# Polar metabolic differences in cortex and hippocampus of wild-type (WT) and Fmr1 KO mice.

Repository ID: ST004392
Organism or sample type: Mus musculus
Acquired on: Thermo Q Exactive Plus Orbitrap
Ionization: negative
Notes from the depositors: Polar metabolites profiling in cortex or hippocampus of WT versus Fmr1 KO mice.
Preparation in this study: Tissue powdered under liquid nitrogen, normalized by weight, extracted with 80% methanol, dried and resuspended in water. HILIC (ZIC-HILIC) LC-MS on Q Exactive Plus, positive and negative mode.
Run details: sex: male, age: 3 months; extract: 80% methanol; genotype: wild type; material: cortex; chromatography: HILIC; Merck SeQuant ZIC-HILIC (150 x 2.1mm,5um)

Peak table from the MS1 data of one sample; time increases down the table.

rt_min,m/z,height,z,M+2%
8.01,450.030,4.8e4,-,-
8.03,346.021,1.4e5,-,-
8.03,213.016,1.1e5,-,-
8.03,425.036,9.3e4,-,-
8.03,320.100,7.1e4,-,-
8.03,230.019,6.4e4,-,-
8.03,98.966,6.3e4,-,-
8.03,578.028,5.7e4,-,-
8.03,486.151,4.4e4,-,-
8.03,511.102,4.1e4,-,-
8.03,443.121,5.0e4,-,-
8.03,549.175,4.8e4,-,-
8.03,386.035,4.5e4,-,-
8.05,211.001,3.1e5,-,-
8.05,172.009,2.9e5,-,-
8.05,96.968,2.8e5,-,-
8.05,155.065,1.2e5,-,-
8.05,78.955,9.5e4,-,-
8.05,411.166,6.1e4,-,-
8.05,234.696,5.5e4,-,-
8.05,265.066,4.7e4,-,-
8.05,112.011,3.8e4,-,-
8.05,124.039,3.6e4,-,-
8.05,345.995,1.4e5,-,-
8.07,239.077,1.6e5,-,-
8.07,168.035,1.5e5,-,-
8.07,77.015,1.3e5,-,-
8.07,157.086,1.2e5,-,-
8.07,345.849,1.1e5,-,-
8.07,554.212,8.8e4,-,-
8.07,317.112,8.3e4,-,-
8.07,213.185,7.0e4,-,-
8.07,168.042,6.9e4,-,-
8.07,77.968,6.4e4,-,-
8.07,227.015,5.4e4,-,-
8.07,142.050,4.7e4,-,-
8.07,734.230,4.2e4,-,-
8.07,144.110,3.8e4,-,-
8.08,406.022,1.4e5,-,-
8.08,605.164,1.3e5,-,-
